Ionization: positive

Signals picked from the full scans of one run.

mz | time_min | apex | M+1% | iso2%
184.987 | 12.54 | 4.3e1 | - | -
139.992 | 12.60 | 5.6e1 | - | -
141.966 | 12.70 | 5.4e1 | - | -
158.968 | 12.78 | 4.6e1 | - | -
184.992 | 12.83 | 4.7e1 | - | -
141.968 | 12.84 | 5.7e1 | - | -
184.987 | 12.84 | 4.6e1 | - | -
158.966 | 12.88 | 5.0e1 | - | -
113.968 | 12.92 | 4.0e1 | - | -
139.990 | 12.93 | 6.8e1 | - | -
143.964 | 12.93 | 4.2e1 | - | -
184.990 | 12.98 | 5.2e1 | - | -
143.962 | 13.10 | 4.3e1 | - | -
139.991 | 13.18 | 6.8e1 | - | -
143.962 | 13.28 | 4.2e1 | - | -
311.262 | 13.33 | 1.3e2 | - | -
143.964 | 13.39 | 4.9e1 | - | -
465.270 | 13.45 | 4.2e1 | - | -
311.264 | 13.46 | 1.0e2 | - | -
184.987 | 13.53 | 5.7e1 | - | -
143.961 | 13.57 | 5.6e1 | - | -
139.992 | 13.60 | 7.3e1 | - | -
143.961 | 13.68 | 5.5e1 | - | -
243.890 | 13.71 | 4.8e1 | - | -
139.989 | 13.73 | 6.5e1 | - | -
100.510 | 13.81 | 7.4e1 | - | -
243.890 | 13.83 | 4.7e1 | - | -
143.964 | 13.88 | 5.7e1 | - | -
141.983 | 13.97 | 4.6e1 | - | -
243.888 | 14.00 | 4.7e1 | - | -
371.106 | 14.01 | 4.5e1 | - | -
445.127 | 14.02 | 8.9e1 | 44 | 35
485.118 | 14.02 | 7.1e1 | - | -
494.181 | 14.02 | 4.9e1 | 46 | -
143.966 | 14.05 | 5.7e1 | - | -
184.989 | 14.13 | 7.4e1 | - | -
465.265 | 14.18 | 1.3e2 | - | -
539.199 | 14.18 | 4.5e1 | 25 | -
447.259 | 14.21 | 1.1e2 | - | -
141.984 | 14.26 | 4.5e1 | - | -
243.890 | 14.27 | 4.3e1 | - | -
182.964 | 14.27 | 4.7e1 | - | -
182.969 | 14.30 | 4.1e1 | - | -
447.258 | 14.40 | 9.5e1 | - | -
186.981 | 14.41 | 3.9e1 | - | -
243.887 | 14.45 | 5.9e1 | - | -
313.274 | 14.46 | 5.0e1 | - | -
143.962 | 14.49 | 6.9e1 | - | -
447.253 | 14.55 | 9.5e1 | - | -
140.996 | 14.61 | 4.2e1 | - | -
243.888 | 14.65 | 6.4e1 | - | -
637.312 | 14.67 | 1.3e2 | 39 | -
143.960 | 14.69 | 5.5e1 | - | -
313.278 | 14.70 | 5.1e1 | - | -
140.999 | 14.70 | 4.1e1 | - | -
465.267 | 14.76 | 8.0e1 | - | -
141.000 | 14.80 | 4.8e1 | - | -
447.250 | 14.83 | 6.6e1 | - | -
182.965 | 14.87 | 5.1e1 | - | -
447.258 | 14.87 | 6.3e1 | - | -
141.988 | 14.88 | 5.9e1 | - | -
465.273 | 14.91 | 5.6e1 | - | -
284.918 | 14.96 | 5.5e1 | - | -
447.255 | 14.98 | 4.4e1 | - | -
465.266 | 14.98 | 3.9e1 | - | -
143.963 | 15.00 | 9.4e1 | - | -
112.519 | 15.03 | 7.2e1 | - | -
245.884 | 15.04 | 4.5e1 | - | -
182.965 | 15.07 | 5.8e1 | - | -
284.913 | 15.07 | 5.5e1 | - | -
101.509 | 15.08 | 4.5e1 | - | -
145.960 | 15.09 | 4.6e1 | - | -
111.017 | 15.11 | 8.1e2 | - | -
186.984 | 15.12 | 5.8e1 | - | -
143.965 | 15.13 | 1.1e2 | - | -
144.988 | 15.13 | 6.1e1 | - | -
139.991 | 15.14 | 2.0e2 | - | -
182.968 | 15.14 | 7.4e1 | - | -
115.967 | 15.14 | 5.3e1 | - | -
141.986 | 15.15 | 1.1e2 | - | -
112.017 | 15.16 | 4.2e2 | - | -
140.997 | 15.16 | 7.5e1 | - | -
245.887 | 15.16 | 5.6e1 | - | -
100.510 | 15.17 | 2.1e2 | - | -
112.520 | 15.17 | 9.3e1 | - | -
223.994 | 15.17 | 5.0e1 | - | -
111.523 | 15.20 | 1.5e2 | - | -
100.013 | 15.20 | 6.0e1 | - | -
186.981 | 15.21 | 4.8e1 | - | -
113.018 | 15.23 | 9.3e1 | - | -
243.889 | 15.25 | 1.2e2 | - | -
186.987 | 15.26 | 6.4e1 | - | -
184.989 | 15.26 | 1.1e2 | - | -
165.994 | 15.27 | 3.9e1 | - | -
559.137 | 15.29 | 8.5e2 | 48 | 35
371.105 | 15.29 | 7.0e2 | 39 | 28
554.183 | 15.29 | 2.4e2 | 58 | -
582.211 | 15.29 | 2.1e2 | 54 | 41
141.982 | 15.29 | 9.7e1 | - | -
355.077 | 15.29 | 8.4e1 | - | -
568.199 | 15.30 | 2.6e2 | - | -
519.145 | 15.30 | 2.1e2 | 45 | -
537.159 | 15.30 | 8.6e1 | - | -
223.070 | 15.30 | 6.1e1 | 25 | -
569.195 | 15.31 | 1.4e2 | - | -
556.184 | 15.31 | 9.5e1 | - | -
144.984 | 15.31 | 5.5e1 | - | -
186.981 | 15.31 | 5.3e1 | - | -
115.968 | 15.36 | 4.6e1 | - | -
141.987 | 15.37 | 8.8e1 | - | -
284.919 | 15.37 | 4.2e1 | - | -
186.984 | 15.38 | 5.2e1 | - | -
223.994 | 15.41 | 5.5e1 | - | -
245.887 | 15.44 | 5.3e1 | - | -
141.984 | 15.45 | 8.8e1 | - | -
182.970 | 15.45 | 7.1e1 | - | -
578.562 | 15.49 | 4.1e1 | - | -
140.999 | 15.52 | 6.4e1 | - | -
143.961 | 15.53 | 6.9e1 | - | -
140.995 | 15.62 | 5.9e1 | - | -
223.992 | 15.64 | 5.1e1 | - | -
182.965 | 15.64 | 5.2e1 | - | -
384.351 | 15.65 | 5.5e1 | - | -
284.919 | 15.65 | 4.4e1 | - | -
338.346 | 15.66 | 1.8e2 | - | -
578.570 | 15.66 | 4.6e1 | - | -
406.336 | 15.67 | 8.8e1 | 24 | -
143.964 | 15.69 | 7.1e1 | - | -
592.595 | 15.70 | 4.3e1 | - | -
758.491 | 15.72 | 3.9e1 | 68 | -
550.540 | 15.75 | 4.7e1 | - | -
592.580 | 15.75 | 4.6e1 | - | -
139.991 | 15.76 | 9.9e1 | - | -
564.565 | 15.78 | 4.1e1 | - | -
580.587 | 15.79 | 4.2e1 | - | -
576.556 | 15.79 | 4.1e1 | - | -
395.223 | 15.80 | 4.8e1 | - | -
566.568 | 15.80 | 4.4e1 | - | -
140.998 | 15.81 | 5.4e1 | - | -
223.994 | 15.83 | 4.1e1 | - | -
564.558 | 15.86 | 5.0e1 | - | -
592.585 | 15.87 | 5.2e1 | - | -
604.593 | 15.88 | 4.1e1 | - | -
550.544 | 15.91 | 4.2e1 | - | -
143.962 | 15.93 | 5.5e1 | - | -
580.581 | 15.93 | 4.4e1 | - | -
594.603 | 15.93 | 4.4e1 | - | -
552.565 | 15.94 | 4.1e1 | - | -
284.300 | 15.95 | 1.1e2 | - | -
566.573 | 15.95 | 4.7e1 | - | -
578.566 | 15.97 | 4.7e1 | - | -
620.610 | 16.00 | 4.5e1 | - | -
590.571 | 16.01 | 4.6e1 | - | -
310.313 | 16.02 | 4.7e2 | - | -
620.625 | 16.02 | 4.2e1 | - | -
311.320 | 16.02 | 1.2e2 | - | -
564.551 | 16.02 | 4.6e1 | - | -
184.990 | 16.07 | 5.0e1 | - | -
592.587 | 16.07 | 4.7e1 | - | -
182.968 | 16.07 | 4.2e1 | - | -
568.586 | 16.07 | 3.9e1 | - | -
606.598 | 16.10 | 4.5e1 | - | -
562.532 | 16.12 | 4.3e1 | - | -
608.610 | 16.12 | 4.1e1 | - | -
580.580 | 16.13 | 5.2e1 | - | -
578.560 | 16.13 | 4.4e1 | - | -
636.651 | 16.13 | 4.1e1 | 43 | -
594.600 | 16.14 | 4.6e1 | 58 | -
338.345 | 16.17 | 5.6e1 | - | -
634.629 | 16.23 | 4.4e1 | - | -
633.156 | 16.24 | 1.4e3 | 63 | 42
636.153 | 16.24 | 2.2e2 | 54 | 17
656.232 | 16.24 | 2.0e2 | - | -
649.129 | 16.24 | 7.1e1 | - | -
620.622 | 16.24 | 3.9e1 | 62 | -
628.200 | 16.25 | 7.5e2 | 58 | 47
642.219 | 16.25 | 3.2e2 | 65 | 43
371.106 | 16.25 | 2.1e2 | - | -
658.232 | 16.25 | 1.0e2 | - | -
223.068 | 16.25 | 7.9e1 | - | -
632.623 | 16.25 | 4.3e1 | - | -
373.107 | 16.26 | 6.3e1 | - | -
566.572 | 16.28 | 5.1e1 | - | -
632.611 | 16.30 | 4.3e1 | - | -
146.986 | 16.35 | 4.1e1 | - | -
101.073 | 16.39 | 1.3e2 | - | -
338.349 | 16.39 | 5.6e1 | - | -
610.193 | 16.44 | 9.0e1 | - | -
611.186 | 16.45 | 6.7e1 | 61 | -
338.343 | 16.45 | 5.9e1 | - | -
580.591 | 16.45 | 4.7e1 | - | -
102.128 | 16.45 | 4.1e1 | - | -
611.197 | 16.46 | 6.4e1 | 63 | -
566.559 | 16.47 | 4.3e1 | - | -
564.554 | 16.50 | 4.5e1 | - | -
338.347 | 16.52 | 4.4e1 | - | -
146.983 | 16.53 | 4.2e1 | - | -
580.582 | 16.56 | 4.1e1 | - | -
573.154 | 16.63 | 6.8e1 | - | -
413.270 | 16.65 | 7.8e2 | 28 | -
391.289 | 16.65 | 4.4e2 | 31 | -
803.553 | 16.65 | 1.6e2 | 51 | -
149.026 | 16.65 | 1.4e2 | - | -
279.166 | 16.65 | 6.2e1 | - | -
415.287 | 16.66 | 4.6e1 | - | -
393.306 | 16.68 | 2.2e2 | 25 | -
393.299 | 16.69 | 2.0e2 | - | -
541.129 | 16.79 | 1.1e2 | 57 | -
550.192 | 16.79 | 5.3e1 | - | -
536.172 | 16.79 | 3.7e2 | 45 | 35
622.625 | 16.80 | 3.9e1 | - | -
393.300 | 16.81 | 4.1e1 | - | -
580.587 | 16.83 | 3.9e1 | - | -
716.234 | 16.96 | 4.8e1 | - | -
707.181 | 16.97 | 1.9e2 | 66 | 56
703.227 | 16.97 | 1.0e2 | - | -
704.223 | 16.97 | 8.8e1 | - | -
338.318 | 16.98 | 2.5e3 | - | -
340.357 | 16.98 | 2.0e2 | - | -
406.334 | 16.98 | 1.2e2 | - | -
339.343 | 16.99 | 1.5e3 | - | -
675.683 | 16.99 | 4.9e2 | 55 | 15
321.320 | 16.99 | 2.2e2 | 30 | -
338.788 | 16.99 | 2.2e2 | - | -
228.199 | 16.99 | 1.6e2 | 17 | -
338.870 | 16.99 | 1.5e2 | - | -
266.177 | 16.99 | 1.4e2 | - | -
284.191 | 16.99 | 5.1e1 | - | -
250.182 | 17.00 | 3.0e2 | - | -
312.330 | 17.00 | 1.0e2 | - | -
578.562 | 17.05 | 3.9e1 | - | -
620.610 | 17.06 | 5.2e1 | - | -
146.985 | 17.07 | 4.1e1 | - | -
594.598 | 17.08 | 4.8e1 | - | -
763.522 | 17.10 | 1.2e2 | - | -
751.533 | 17.10 | 1.2e2 | 36 | -
708.515 | 17.11 | 1.2e2 | - | -
694.497 | 17.11 | 6.9e1 | - | -
634.627 | 17.11 | 4.8e1 | - | -
566.562 | 17.11 | 4.3e1 | - | -
764.543 | 17.12 | 1.6e2 | 45 | -
685.440 | 17.12 | 1.5e2 | 45 | -
708.525 | 17.12 | 1.1e2 | - | -
742.509 | 17.12 | 4.4e1 | - | -
750.525 | 17.12 | 2.0e2 | - | -
663.469 | 17.12 | 1.0e2 | - | -
664.457 | 17.12 | 5.3e1 | - | -
608.615 | 17.12 | 4.8e1 | - | -
592.578 | 17.13 | 4.9e1 | - | -
576.547 | 17.14 | 4.5e1 | - | -
606.594 | 17.15 | 5.5e1 | - | -
582.594 | 17.15 | 3.9e1 | - | -
568.579 | 17.16 | 4.6e1 | - | -
604.580 | 17.16 | 4.3e1 | - | -
578.571 | 17.17 | 5.0e1 | - | -
610.629 | 17.17 | 4.2e1 | - | -
592.581 | 17.18 | 5.2e1 | - | -
620.623 | 17.18 | 5.0e1 | - | -
630.607 | 17.20 | 4.2e1 | - | -
634.621 | 17.21 | 5.5e1 | - | -
182.196 | 17.21 | 4.4e1 | - | -
606.593 | 17.22 | 6.2e1 | 63 | -
646.624 | 17.22 | 4.2e1 | - | -
566.567 | 17.23 | 4.2e1 | - | -
273.174 | 17.23 | 3.9e1 | - | -
624.637 | 17.24 | 4.4e1 | - | -
632.617 | 17.24 | 4.2e1 | - | -
622.624 | 17.25 | 5.3e1 | - | -
634.629 | 17.25 | 4.7e1 | 57 | -
648.648 | 17.25 | 4.7e1 | - | -
580.584 | 17.27 | 5.0e1 | - | -
648.636 | 17.27 | 4.5e1 | - | -
636.636 | 17.27 | 4.1e1 | - | -
594.588 | 17.28 | 4.7e1 | - | -
146.983 | 17.28 | 4.1e1 | - | -
578.569 | 17.28 | 5.4e1 | - | -
552.554 | 17.28 | 4.7e1 | - | -
273.169 | 17.28 | 4.1e1 | - | -
564.554 | 17.29 | 4.4e1 | - | -
647.175 | 17.30 | 7.5e1 | - | -
608.605 | 17.33 | 5.9e1 | - | -
566.562 | 17.34 | 4.7e1 | 51 | -
618.601 | 17.35 | 4.8e1 | - | -
578.561 | 17.36 | 5.0e1 | - | -
650.653 | 17.36 | 4.3e1 | - | -
550.538 | 17.36 | 4.3e1 | - | -
554.564 | 17.39 | 4.0e1 | - | -
604.578 | 17.41 | 4.2e1 | - | -
594.586 | 17.42 | 5.8e1 | - | -
596.604 | 17.42 | 4.2e1 | - | -
610.627 | 17.43 | 4.6e1 | - | -
580.586 | 17.43 | 4.2e1 | - | -
566.577 | 17.44 | 4.8e1 | - | -
608.609 | 17.45 | 5.0e1 | - | -
564.552 | 17.45 | 3.9e1 | - | -
590.576 | 17.45 | 4.5e1 | - | -
226.955 | 17.46 | 4.0e1 | - | -
622.634 | 17.47 | 4.4e1 | - | -
690.687 | 17.47 | 4.1e1 | - | -
578.569 | 17.48 | 4.5e1 | - | -
568.576 | 17.50 | 4.5e1 | - | -
636.644 | 17.50 | 5.0e1 | - | -
554.560 | 17.50 | 4.0e1 | - | -
590.562 | 17.52 | 4.3e1 | - | -
101.073 | 17.53 | 9.1e1 | - | -
594.597 | 17.54 | 5.5e1 | - | -
582.597 | 17.55 | 4.6e1 | - | -
182.193 | 17.57 | 4.7e1 | - | -
782.195 | 17.58 | 1.6e2 | 80 | -
171.188 | 17.58 | 1.2e2 | - | -
100.115 | 17.58 | 6.0e1 | - | -
781.191 | 17.59 | 2.0e2 | - | -
102.130 | 17.59 | 8.1e1 | - | -
467.109 | 17.61 | 1.2e2 | - | -
158.969 | 17.61 | 7.0e1 | - | -
105.958 | 17.61 | 6.0e1 | - | -
265.968 | 17.62 | 6.1e1 | - | -
362.938 | 17.63 | 5.3e1 | - | -
636.632 | 17.63 | 4.8e1 | - | -
604.580 | 17.63 | 4.1e1 | - | -
226.956 | 17.65 | 1.5e2 | - | -
158.967 | 17.65 | 7.9e1 | - | -
552.547 | 17.66 | 4.9e1 | - | -
430.920 | 17.67 | 9.5e1 | - | -
606.594 | 17.67 | 5.0e1 | - | -
498.906 | 17.67 | 4.5e1 | - | -
592.577 | 17.69 | 5.1e1 | - | -
566.561 | 17.69 | 4.6e1 | - | -
646.617 | 17.70 | 4.4e1 | - | -
595.600 | 17.70 | 3.9e1 | - | -
619.594 | 17.71 | 4.0e1 | - | -
265.966 | 17.72 | 5.4e1 | - | -
577.542 | 17.72 | 4.3e1 | - | -
562.532 | 17.72 | 4.2e1 | - | -
607.595 | 17.72 | 4.1e1 | - | -
593.576 | 17.72 | 3.9e1 | - | -
608.606 | 17.74 | 5.7e1 | - | -
594.587 | 17.74 | 4.9e1 | - | -
564.549 | 17.75 | 4.4e1 | - | -
596.607 | 17.75 | 4.4e1 | - | -
605.575 | 17.75 | 3.9e1 | - | -
636.631 | 17.76 | 4.5e1 | - | -
618.591 | 17.78 | 4.6e1 | - | -
650.664 | 17.78 | 4.1e1 | - | -
144.983 | 17.79 | 3.9e2 | - | -
146.982 | 17.79 | 2.3e2 | - | -
103.958 | 17.79 | 1.4e2 | - | -
486.829 | 17.80 | 8.2e1 | - | -
490.821 | 17.81 | 6.7e2 | - | -
494.816 | 17.81 | 3.9e2 | - | -
449.795 | 17.81 | 3.5e2 | - | -
462.827 | 17.81 | 4.9e1 | - | -
184.987 | 17.82 | 4.0e2 | - | -
143.963 | 17.82 | 3.5e2 | - | -
149.957 | 17.82 | 3.2e2 | - | -
139.989 | 17.82 | 3.1e2 | - | -
151.955 | 17.82 | 1.9e2 | - | -
421.801 | 17.82 | 9.5e1 | - | -
488.833 | 17.82 | 6.2e1 | - | -
192.981 | 17.82 | 4.6e1 | - | -
270.891 | 17.83 | 1.1e2 | - | -
243.890 | 17.83 | 1.2e2 | - | -
242.887 | 17.84 | 1.1e2 | - | -
169.982 | 17.84 | 6.6e1 | - | -
274.863 | 17.85 | 8.4e1 | - | -
282.914 | 17.87 | 1.2e2 | - | -
239.890 | 17.87 | 6.0e1 | - | -
241.887 | 17.88 | 4.7e2 | - | -
213.893 | 17.88 | 8.5e1 | - | -
341.816 | 17.88 | 5.2e1 | - | -
358.818 | 17.88 | 4.2e1 | - | -
254.916 | 17.89 | 6.3e1 | - | -
172.960 | 17.89 | 9.6e1 | - | -
131.934 | 17.89 | 9.5e1 | - | -
156.971 | 17.90 | 4.2e1 | - | -
158.962 | 17.91 | 4.4e2 | - | -
303.893 | 17.92 | 1.1e2 | - | -
112.961 | 17.93 | 4.8e1 | - | -
270.896 | 17.93 | 4.6e1 | - | -
145.936 | 17.94 | 4.7e1 | - | -
299.905 | 17.94 | 4.6e1 | - | -
110.020 | 17.95 | 2.1e2 | - | -
128.954 | 17.95 | 1.8e2 | - | -
453.787 | 17.95 | 6.5e1 | - | -
171.996 | 17.95 | 6.3e1 | - | -
142.963 | 17.95 | 6.2e1 | - | -
154.993 | 17.96 | 1.8e2 | - | -
453.782 | 17.96 | 6.8e1 | - | -
111.982 | 17.97 | 1.1e2 | - | -
159.968 | 17.97 | 7.3e1 | - | -
147.970 | 17.97 | 7.1e1 | - | -
182.986 | 17.98 | 2.0e2 | - | -
258.891 | 17.98 | 1.8e2 | - | -
408.794 | 17.98 | 9.4e1 | - | -
130.969 | 17.99 | 2.4e2 | - | -
494.820 | 17.99 | 3.9e1 | - | -
363.798 | 18.00 | 7.4e1 | - | -
159.972 | 18.01 | 7.8e1 | 12 | -
113.963 | 18.02 | 5.9e2 | - | -
139.967 | 18.03 | 7.2e1 | - | -
